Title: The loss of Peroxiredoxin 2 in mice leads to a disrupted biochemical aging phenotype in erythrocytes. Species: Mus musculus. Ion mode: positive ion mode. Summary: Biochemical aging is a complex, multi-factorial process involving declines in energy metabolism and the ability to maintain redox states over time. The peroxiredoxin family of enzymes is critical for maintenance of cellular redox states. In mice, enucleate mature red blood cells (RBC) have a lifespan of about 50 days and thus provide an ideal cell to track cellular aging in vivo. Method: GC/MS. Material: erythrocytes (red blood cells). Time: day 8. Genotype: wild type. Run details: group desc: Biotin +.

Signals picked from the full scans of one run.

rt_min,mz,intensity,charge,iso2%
5.10,114.2,6.8e4,-,-
5.10,78.0,6.0e4,-,-
5.11,69.0,2.6e5,-,-
5.11,216.1,1.9e5,-,-
5.11,149.1,1.3e5,-,-
5.11,145.4,8.6e4,-,-
5.11,189.2,8.0e4,-,-
5.11,170.2,6.6e4,-,-
5.11,132.1,6.5e4,-,-
5.11,133.1,1.1e5,-,-
5.12,206.5,1.2e5,-,-
5.12,187.8,1.0e5,-,-
5.13,267.1,1.3e5,-,-
5.13,204.5,8.0e4,-,-
5.13,192.1,2.2e5,-,-
5.13,355.2,9.8e4,-,-
5.13,204.2,9.0e4,-,-
5.13,356.3,6.8e4,-,-
5.13,193.2,9.2e4,-,-
5.13,56.2,7.6e4,-,-
5.14,146.3,1.7e5,-,-
5.14,66.1,8.3e4,-,-
5.14,281.9,6.9e4,-,-
5.14,55.1,6.8e4,-,-
5.16,52.1,6.1e4,-,-
5.17,132.7,7.0e4,-,-
5.17,149.1,1.1e5,-,-
5.17,209.0,9.6e4,-,-
5.18,99.8,6.5e4,-,-
5.18,68.7,6.3e4,-,-
5.18,134.0,6.3e4,-,-
5.18,120.3,7.1e4,-,-
5.19,193.2,9.9e4,-,-
5.20,96.1,9.0e4,-,-
5.20,170.2,7.0e4,-,-
5.20,120.0,1.0e5,-,-
5.20,115.1,9.1e4,-,-
5.21,149.3,7.0e4,-,-
5.21,72.4,2.4e5,-,-
5.21,71.1,7.0e4,-,-
5.22,241.9,1.0e5,-,-
5.22,282.2,6.2e4,-,-
5.22,99.9,1.1e5,-,-
5.23,146.3,1.2e5,-,-
5.25,191.2,2.1e5,-,-
5.25,117.1,1.8e5,-,-
5.25,145.9,9.5e4,-,-
5.25,133.1,8.0e4,-,-
5.25,72.0,1.3e5,-,-
5.26,116.2,6.5e4,-,-
5.26,66.2,7.3e4,-,-
5.27,206.2,6.9e4,-,-
5.28,207.8,6.2e4,-,-
5.28,151.0,5.9e4,-,-
5.28,131.2,1.1e5,-,-
5.28,221.1,7.5e4,1,-
5.28,78.1,7.5e4,-,-
5.28,179.2,7.2e4,-,-
5.28,205.3,7.0e4,-,-
5.30,66.2,1.3e5,1,-
5.30,170.1,6.6e4,-,-
5.31,58.1,7.8e4,-,-
5.31,282.2,1.8e5,1,9
5.32,188.2,2.8e5,1,-
5.32,145.4,1.2e5,-,-
5.32,120.1,1.1e5,-,-
5.32,84.2,1.1e5,-,-
5.32,115.3,7.2e4,-,-
5.32,100.1,7.1e4,-,-
5.32,59.1,2.0e5,-,-
5.32,216.2,1.7e5,1,17
5.32,133.2,1.6e5,-,-
5.32,79.1,1.5e5,-,-
5.32,104.1,1.3e5,-,-
5.32,119.2,9.3e4,-,-
5.32,117.1,7.7e4,-,-
5.32,55.1,5.9e4,-,-
5.32,90.0,2.6e5,-,-
5.32,72.1,2.3e5,-,-
5.32,63.1,1.8e5,-,-
5.32,57.1,1.6e5,-,-
5.32,51.2,1.2e5,-,-
5.32,89.2,1.1e5,-,-
5.32,103.2,9.9e4,-,-
5.32,56.1,6.1e4,-,-
5.32,53.0,5.9e4,-,-
5.33,104.9,1.7e5,-,-
5.33,114.9,1.2e5,-,-
5.36,187.9,9.0e4,-,-
5.36,206.3,7.7e4,-,-
5.37,120.2,7.3e4,-,-
5.38,144.1,1.8e5,-,-
5.38,202.2,1.3e5,-,-
5.38,70.1,8.4e4,-,-
5.40,241.2,2.6e5,1,-
5.40,240.7,2.2e5,-,-
5.40,146.5,1.8e5,-,-
5.41,267.2,6.9e4,-,-
5.41,120.0,1.0e5,-,-
5.42,219.5,9.5e4,-,-
5.42,167.6,8.9e4,-,-
5.42,170.9,1.9e5,-,-
5.42,209.1,1.2e5,-,-
5.42,174.1,1.1e5,-,-
5.42,145.4,1.0e5,-,-
5.42,246.2,1.0e5,-,-
5.42,252.2,1.0e5,-,-
5.42,132.2,9.5e4,-,-
5.42,152.0,7.9e4,-,-
5.42,150.2,7.6e4,-,-
5.42,204.2,7.4e4,-,-
5.42,277.3,6.8e4,-,-
5.42,117.0,6.1e4,-,-
5.42,261.3,2.8e5,1,13
5.42,171.2,2.6e5,-,-
5.42,146.2,2.4e5,-,-
5.42,205.2,2.2e5,-,-
5.42,133.1,2.0e5,-,-
5.42,249.1,1.9e5,-,-
5.42,100.0,1.9e5,-,-
5.42,232.1,1.8e5,-,-
5.42,189.1,1.8e5,-,-
5.42,208.2,1.8e5,-,-
5.42,191.1,1.5e5,-,-
5.42,252.0,1.5e5,-,-
5.42,130.2,1.5e5,-,-
5.42,59.1,1.3e5,-,-
5.42,145.2,1.2e5,-,-
5.42,173.1,1.2e5,-,-
5.42,224.2,1.2e5,-,-
5.42,247.1,1.2e5,-,-
5.42,193.1,1.2e5,-,-
5.42,172.1,1.1e5,-,-
5.42,276.4,1.0e5,-,-
5.42,116.1,9.8e4,-,-
5.42,129.5,9.3e4,-,-
5.42,144.3,9.0e4,-,-
5.42,190.2,7.9e4,-,-
5.42,155.2,7.5e4,-,-
5.42,78.1,7.2e4,-,-
5.42,168.2,7.1e4,-,-
5.42,203.2,6.7e4,-,-
5.42,170.1,6.5e4,-,-
5.43,76.1,1.7e5,-,-
5.43,131.1,1.7e5,-,-
5.43,115.1,6.7e4,-,-
5.43,158.8,6.3e4,-,-
5.45,87.1,7.4e4,-,-
5.45,186.5,6.7e4,-,-
5.45,98.1,2.1e5,-,-
5.45,96.1,1.1e5,-,-
5.46,69.0,2.3e5,-,-
5.46,55.1,1.4e5,-,-
5.46,111.5,1.0e5,-,-
5.46,112.2,1.0e5,-,-
5.46,280.9,8.9e4,-,-
5.46,86.2,8.5e4,-,-
5.46,82.3,8.1e4,-,-
5.46,54.1,7.1e4,-,-
5.46,124.5,7.0e4,-,-
5.46,186.2,7.2e4,-,-
5.46,85.2,7.1e4,-,-
5.47,93.2,6.5e4,-,-
5.48,58.2,1.5e5,-,-
5.49,146.2,1.1e5,-,-
5.49,211.1,1.0e5,1,-
5.50,170.0,7.3e4,-,-
5.50,190.2,6.1e4,-,-
5.52,143.7,7.0e4,-,-
5.55,281.2,1.2e5,-,-
5.55,392.1,1.2e5,-,-
5.55,282.1,7.4e4,-,-
5.55,211.1,8.8e4,-,-
5.55,190.3,6.2e4,-,-
5.55,393.4,6.0e4,-,-
5.56,249.1,1.9e5,-,-
5.56,148.1,1.8e5,-,-
5.56,208.1,1.8e5,-,-
5.56,252.2,1.6e5,-,-
5.56,224.0,1.5e5,-,-
5.56,295.1,9.1e4,-,-
5.56,131.2,8.9e4,-,-
5.56,129.8,6.1e4,-,-
5.57,209.1,2.3e5,1,-
5.57,220.2,2.0e5,-,-
5.57,336.2,2.0e5,-,-
5.57,133.1,1.9e5,1,13
5.57,100.0,1.8e5,1,-
5.57,168.1,1.6e5,-,-
5.57,189.1,1.4e5,-,-
5.57,191.2,1.4e5,-,-
5.57,206.1,1.4e5,-,-
5.57,193.1,1.1e5,-,-
5.57,232.2,9.8e4,-,-
5.57,151.2,8.3e4,-,-
5.57,219.2,7.5e4,-,-
5.57,174.2,7.4e4,-,-
5.57,247.1,6.8e4,-,-
5.57,250.3,6.7e4,-,-
5.57,204.2,6.6e4,-,-
5.57,118.2,6.3e4,-,-
5.57,71.5,1.6e5,-,-
5.57,216.2,1.3e5,-,-
5.57,177.2,6.1e4,-,-
5.57,120.0,9.8e4,-,-
5.57,146.0,8.3e4,-,-
5.58,100.3,6.1e4,-,-
5.60,66.1,6.7e4,-,-
5.60,131.2,7.8e4,-,-
5.62,96.1,7.8e4,-,-
5.62,198.2,2.4e5,1,-
5.63,145.9,1.1e5,-,-
5.63,133.1,2.2e5,-,-
5.63,173.3,1.1e5,-,-
5.64,177.2,1.7e5,-,-
5.64,145.7,1.6e5,-,-
5.64,221.2,1.4e5,-,-
5.64,59.1,1.3e5,-,-
5.64,193.2,1.3e5,-,-
5.64,131.2,1.2e5,-,-
5.64,168.2,1.2e5,-,-
5.64,152.0,1.0e5,-,-
5.64,150.3,9.7e4,-,-
5.64,58.2,9.4e4,-,-
5.64,242.8,8.4e4,-,-
5.64,316.1,8.1e4,-,-
5.64,267.1,7.6e4,-,-
5.64,78.2,6.3e4,-,-
5.64,100.2,1.8e5,-,-
5.64,131.0,1.4e5,-,-
5.64,145.3,1.4e5,-,-
5.64,191.0,1.1e5,-,-
5.64,243.2,1.1e5,-,-
5.64,266.3,9.4e4,-,-
5.64,71.1,9.0e4,-,-
5.64,132.2,8.3e4,-,-
5.64,242.2,7.4e4,-,-
5.64,116.3,7.4e4,-,-
5.64,117.1,7.2e4,-,-
5.64,264.9,6.5e4,-,-
5.64,56.1,6.0e4,-,-
5.65,134.1,6.1e4,-,-
5.66,85.2,8.2e4,-,-
5.67,96.0,8.8e4,-,-
5.67,209.1,8.2e4,-,-
5.68,68.7,8.6e4,-,-
5.69,70.0,7.5e4,-,-
5.69,56.1,1.1e5,-,-
5.69,392.2,8.4e4,-,-
5.69,83.9,7.9e4,-,-
5.70,187.9,8.8e4,-,-
5.70,189.3,8.3e4,-,-
5.70,97.1,6.1e4,-,-
5.70,99.2,1.2e5,-,-
5.70,98.1,7.6e4,-,-
5.73,144.2,1.3e5,-,-
5.73,149.1,6.7e4,-,-
5.74,187.9,7.3e4,-,-
5.74,58.2,6.3e4,-,-
5.75,130.0,2.0e5,-,-
5.75,202.3,1.8e5,-,-
5.75,174.1,1.1e5,-,-
5.75,130.4,9.2e4,-,-
5.75,59.1,8.8e4,-,-
5.75,57.1,6.7e4,-,-
5.76,206.2,7.5e4,-,-
5.76,100.1,6.7e4,-,-
5.76,192.9,6.0e4,-,-
5.77,66.1,7.8e4,-,-
5.78,96.1,6.6e4,-,-
5.79,209.1,9.1e4,-,-
5.79,280.8,1.2e5,-,-
5.79,212.1,8.0e4,-,-
5.79,103.2,7.7e4,-,-
5.79,255.1,7.3e4,-,-
5.80,281.2,1.5e5,-,-
5.80,133.1,1.0e5,-,-
5.80,130.9,6.7e4,-,-
5.80,59.2,6.7e4,-,-
5.82,173.1,1.1e5,-,-
5.82,253.1,8.2e4,-,-
5.82,132.5,6.3e4,-,-
5.82,172.7,6.4e4,-,-
5.82,170.1,6.2e4,-,-
5.82,56.1,5.9e4,-,-
5.82,72.3,2.3e5,-,-
5.82,205.4,9.5e4,-,-
5.83,206.2,8.2e4,-,-
5.84,191.1,1.1e5,-,-
5.85,149.2,7.3e4,-,-
5.86,188.2,1.0e5,-,-
5.88,193.1,9.4e4,-,-
5.89,146.3,1.3e5,-,-
5.89,133.1,7.9e4,-,-
5.90,206.2,7.9e4,-,-
5.91,341.2,6.0e4,1,-
5.92,78.0,6.2e4,-,-
5.93,76.1,1.3e5,-,-
5.93,59.1,7.2e4,-,-
5.93,70.1,7.0e4,-,-
5.95,120.1,1.1e5,-,-
5.96,281.1,1.1e5,-,-
5.97,133.0,9.0e4,-,-
5.99,190.2,1.5e5,-,-
5.99,188.1,1.3e5,-,-
5.99,65.9,1.3e5,-,-
5.99,66.4,1.2e5,-,-
5.99,59.1,1.1e5,-,-
5.99,172.1,8.4e4,-,-
5.99,100.2,6.4e4,-,-
5.99,74.1,1.9e5,-,-
5.99,78.1,1.2e5,-,-
5.99,131.0,1.0e5,-,-
5.99,145.2,8.9e4,-,-
5.99,191.8,8.1e4,-,-
5.99,131.7,7.5e4,-,-
5.99,173.1,6.7e4,-,-
5.99,145.9,1.6e5,-,-
5.99,188.4,1.4e5,-,-
5.99,99.0,8.0e4,-,-
5.99,52.1,6.2e4,-,-
6.00,72.3,2.2e5,-,-
6.00,71.2,1.1e5,-,-
6.00,132.8,6.3e4,-,-
6.00,129.9,1.6e5,-,-
6.01,206.3,1.0e5,-,-
6.04,192.2,2.7e5,-,-
6.04,191.3,1.6e5,-,-
6.04,163.1,9.9e4,-,-
6.04,193.2,8.8e4,-,-
6.04,120.1,6.2e4,-,-
6.05,70.1,6.3e4,-,-
6.05,204.7,6.0e4,-,-
6.05,206.6,1.1e5,-,-
6.05,86.1,6.2e4,-,-
6.06,71.9,9.5e4,-,-
6.07,188.1,9.5e4,-,-
6.08,146.6,2.4e5,-,-
6.09,191.3,1.4e5,-,-
6.09,96.1,1.1e5,-,-
6.11,96.1,7.2e4,-,-
6.13,77.3,8.0e4,-,-
6.13,75.8,6.5e4,-,-
6.14,128.3,1.1e5,-,-
6.14,143.2,7.7e4,-,-
6.14,127.9,1.6e5,-,-
6.14,171.2,1.1e5,-,-
6.18,96.0,1.1e5,-,-
6.18,114.2,2.1e5,-,-
6.18,287.9,8.1e4,-,-
6.19,280.0,2.4e5,-,-
6.19,150.1,2.2e5,-,-
6.19,187.8,2.0e5,-,-
6.19,106.1,1.8e5,-,-
6.19,175.2,1.7e5,-,-
6.19,202.9,1.5e5,-,-
6.19,308.4,1.2e5,-,-
6.19,239.2,1.1e5,1,23
6.19,126.1,1.1e5,-,-
6.19,88.1,8.9e4,-,-
6.19,67.2,7.3e4,-,-
6.19,52.1,7.0e4,-,-
6.19,69.2,2.8e5,-,-
6.19,204.2,2.6e5,-,-
6.19,176.1,2.6e5,-,-
6.19,224.0,2.5e5,-,-
6.19,129.1,2.5e5,-,-
6.19,102.0,2.5e5,-,-
6.19,122.0,2.1e5,-,-
6.19,268.0,2.1e5,-,-
6.19,203.5,2.1e5,-,-
6.19,287.2,1.9e5,-,-
6.19,164.1,1.8e5,-,-
6.19,85.1,1.7e5,-,-
6.19,166.1,1.7e5,-,-
6.19,101.1,1.6e5,-,-
6.19,310.0,1.5e5,-,-
6.19,187.0,1.5e5,-,-
6.19,66.1,1.2e5,-,-
6.19,219.8,1.2e5,-,-
6.19,63.0,1.1e5,-,-
6.19,112.0,1.1e5,-,-
6.19,143.2,1.1e5,-,-
6.19,219.1,1.1e5,-,-
6.19,306.4,1.0e5,-,-
6.19,307.5,8.8e4,-,-
6.19,109.0,8.4e4,-,-
6.19,201.9,8.3e4,-,-
6.19,278.0,8.2e4,-,-
6.19,266.2,6.8e4,-,-
6.19,82.8,6.5e4,-,-
6.19,142.4,6.2e4,-,-
6.19,107.8,6.0e4,-,-
6.20,79.0,2.8e5,1,14
6.20,113.1,2.1e5,-,-
6.20,130.0,1.5e5,-,-
6.20,51.1,1.0e5,-,-
6.20,96.5,9.6e4,-,-
6.20,218.2,8.6e4,-,-
6.20,62.1,8.0e4,-,-
